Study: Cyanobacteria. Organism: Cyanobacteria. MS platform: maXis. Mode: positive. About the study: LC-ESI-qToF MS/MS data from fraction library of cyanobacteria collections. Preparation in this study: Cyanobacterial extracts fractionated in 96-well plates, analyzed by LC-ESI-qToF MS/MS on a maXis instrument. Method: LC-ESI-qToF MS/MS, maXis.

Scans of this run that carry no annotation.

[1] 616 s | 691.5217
209.007,"20" | 213.078,"16" | 226.151,"17" | 226.954,"21" | 264.091,"18" | 278.172,"18" | 280.911,"16" | 284.810,"17" | 316.044,"16" | 339.332,"15" | 347.094,"15" | 356.151,"17" | 356.914,"17" | 366.109,"20" | 407.271,"19" | 420.483,"17" | 420.887,"15" | 421.136,"15" | 422.882,"16" | 427.260,"20" | 466.243,"18" | 468.252,"15" | 472.885,"29" | 519.860,"20" | 521.314,"18" | 522.250,"17" | 525.015,"19" | 576.988,"17" | 577.366,"16" | 578.375,"16" | 579.392,"100" | 580.391,"36" | 590.481,"17" | 622.181,"16" | 622.519,"20" | 689.502,"73".

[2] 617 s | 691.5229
184.891,"23" | 197.155,"21" | 208.078,"27" | 226.954,"45" | 229.133,"22" | 252.883,"23" | 263.115,"23" | 282.819,"25" | 292.966,"21" | 306.239,"19" | 307.232,"22" | 320.257,"20" | 356.140,"22" | 388.847,"21" | 393.173,"22" | 420.870,"30" | 422.898,"21" | 430.912,"21" | 447.921,"19" | 465.278,"46" | 466.245,"21" | 467.257,"46" | 480.528,"20" | 494.565,"27" | 502.152,"23" | 505.310,"24" | 520.246,"21" | 576.543,"22" | 577.372,"42" | 579.380,"83" | 580.387,"40" | 587.553,"19" | 629.390,"20" | 670.108,"22" | 688.394,"22" | 689.498,"100".

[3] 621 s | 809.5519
158.969,"19" | 185.044,"15" | 224.099,"13" | 226.950,"35" | 301.088,"20" | 313.277,"17" | 315.110,"28" | 335.216,"14" | 352.837,"18" | 371.171,"46" | 373.112,"33" | 377.266,"19" | 386.186,"22" | 461.353,"17" | 485.234,"18" | 497.306,"57" | 498.307,"19" | 499.305,"13" | 564.462,"15" | 569.337,"28" | 583.345,"21" | 588.296,"15" | 625.406,"15" | 626.382,"21" | 640.424,"32" | 669.414,"15" | 672.395,"31" | 679.416,"14" | 712.440,"25" | 721.452,"100" | 722.452,"53" | 723.457,"28" | 724.475,"15" | 791.526,"49" | 792.534,"14" | 807.542,"15".

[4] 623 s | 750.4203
95.089,"8" | 97.032,"8" | 127.036,"8" | 137.131,"9" | 176.993,"8" | 313.277,"8" | 319.044,"9" | 340.748,"8" | 344.809,"8" | 357.831,"9" | 368.191,"9" | 381.146,"8" | 427.272,"9" | 442.880,"8" | 449.232,"10" | 469.315,"11" | 487.188,"8" | 494.550,"10" | 528.714,"11" | 574.480,"8" | 575.740,"9" | 579.361,"16" | 595.292,"8" | 634.032,"9" | 666.136,"9" | 666.254,"10" | 666.516,"9" | 667.955,"9" | 709.378,"100" | 710.385,"45" | 711.372,"88" | 712.387,"68" | 713.380,"10" | 746.334,"8" | 747.572,"51" | 748.579,"18".

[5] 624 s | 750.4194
107.086,"6" | 207.963,"6" | 219.048,"6" | 264.130,"6" | 313.270,"16" | 335.260,"7" | 378.211,"6" | 379.245,"6" | 430.909,"6" | 456.853,"6" | 472.893,"6" | 474.751,"6" | 523.356,"6" | 573.484,"7" | 580.401,"6" | 589.576,"6" | 591.494,"11" | 591.559,"7" | 592.741,"7" | 620.415,"6" | 626.652,"7" | 635.448,"7" | 691.539,"6" | 693.343,"10" | 706.885,"6" | 709.382,"100" | 709.482,"8" | 710.380,"35" | 710.459,"9" | 711.380,"70" | 712.374,"12" | 737.526,"6" | 746.869,"11" | 747.571,"21" | 747.822,"7" | 748.582,"9".

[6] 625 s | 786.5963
155.076,"14" | 158.964,"16" | 171.078,"15" | 205.077,"14" | 207.102,"24" | 226.951,"36" | 233.079,"18" | 234.155,"14" | 235.097,"26" | 279.086,"100" | 280.087,"16" | 297.091,"30" | 299.174,"14" | 317.155,"16" | 339.152,"15" | 347.231,"14" | 353.166,"18" | 428.239,"15" | 505.284,"67" | 562.323,"17" | 569.327,"16" | 570.325,"17" | 591.497,"22" | 595.434,"14" | 617.402,"34" | 655.410,"18" | 673.461,"15" | 675.453,"20" | 677.424,"72" | 678.430,"30" | 699.428,"19" | 729.525,"62" | 730.532,"40" | 733.467,"20" | 749.012,"18" | 784.551,"24".

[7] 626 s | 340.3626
53.051,"2" | 111.113,"4" | 116.106,"2" | 121.100,"3" | 174.003,"2" | 182.135,"2" | 194.059,"2" | 203.067,"2" | 224.874,"2" | 242.174,"2" | 253.867,"2" | 256.860,"2" | 272.097,"3" | 282.293,"2" | 296.286,"3" | 297.988,"3" | 299.915,"3" | 301.143,"3" | 301.717,"2" | 301.761,"3" | 303.240,"2" | 307.353,"3" | 319.940,"2" | 323.234,"2" | 323.327,"2" | 337.095,"2" | 338.343,"13" | 340.358,"100".

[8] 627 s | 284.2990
81.892,"100" | 133.087,"73" | 140.144,"73" | 149.126,"73" | 202.976,"61" | 216.917,"69" | 238.097,"89" | 241.889,"78" | 245.886,"72" | 261.893,"84" | 267.280,"58" | 282.184,"55" | 282.280,"72".

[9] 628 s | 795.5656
137.117,"9" | 149.136,"9" | 226.957,"13" | 236.090,"9" | 265.137,"8" | 280.088,"14" | 281.097,"7" | 329.245,"9" | 341.163,"7" | 373.045,"7" | 373.125,"8" | 385.189,"7" | 386.194,"7" | 389.287,"7" | 421.789,"8" | 431.925,"7" | 497.307,"22" | 498.304,"11" | 537.299,"14" | 539.338,"7" | 540.323,"7" | 546.745,"7" | 558.502,"7" | 569.344,"8" | 640.400,"8" | 660.800,"8" | 661.784,"8" | 692.580,"7" | 696.787,"8" | 722.441,"7" | 733.548,"7" | 779.586,"7" | 791.557,"16" | 792.369,"8" | 792.563,"16" | 793.537,"100".

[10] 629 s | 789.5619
158.965,"26" | 189.093,"25" | 207.105,"37" | 208.104,"23" | 215.066,"19" | 226.950,"20" | 233.080,"38" | 235.095,"36" | 242.930,"24" | 261.074,"24" | 279.086,"99" | 281.090,"17" | 297.098,"40" | 305.173,"17" | 319.228,"23" | 378.900,"16" | 430.911,"22" | 449.919,"16" | 459.278,"16" | 490.887,"20" | 497.305,"45" | 505.271,"28" | 562.337,"31" | 565.301,"39" | 591.498,"20" | 617.398,"83" | 618.412,"26" | 674.460,"24" | 677.424,"76" | 678.422,"31" | 729.359,"22" | 729.522,"100" | 730.527,"59" | 731.534,"26" | 786.586,"84" | 787.578,"76".

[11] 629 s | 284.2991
59.989,"87" | 201.013,"100" | 218.921,"87" | 240.279,"89" | 269.311,"87".

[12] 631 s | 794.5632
151.187,"14" | 188.161,"14" | 207.103,"13" | 226.952,"19" | 235.095,"23" | 252.876,"44" | 261.072,"27" | 262.080,"16" | 280.083,"12" | 281.092,"24" | 288.919,"13" | 297.095,"18" | 320.861,"17" | 336.924,"14" | 338.229,"15" | 441.312,"12" | 475.334,"16" | 495.291,"21" | 497.306,"67" | 537.301,"33" | 538.313,"19" | 566.295,"18" | 567.304,"12" | 584.118,"12" | 618.393,"18" | 618.473,"13" | 619.404,"15" | 675.844,"13" | 678.433,"21" | 719.369,"13" | 730.528,"42" | 731.524,"24" | 790.550,"100" | 791.554,"62" | 791.815,"13" | 792.548,"36".
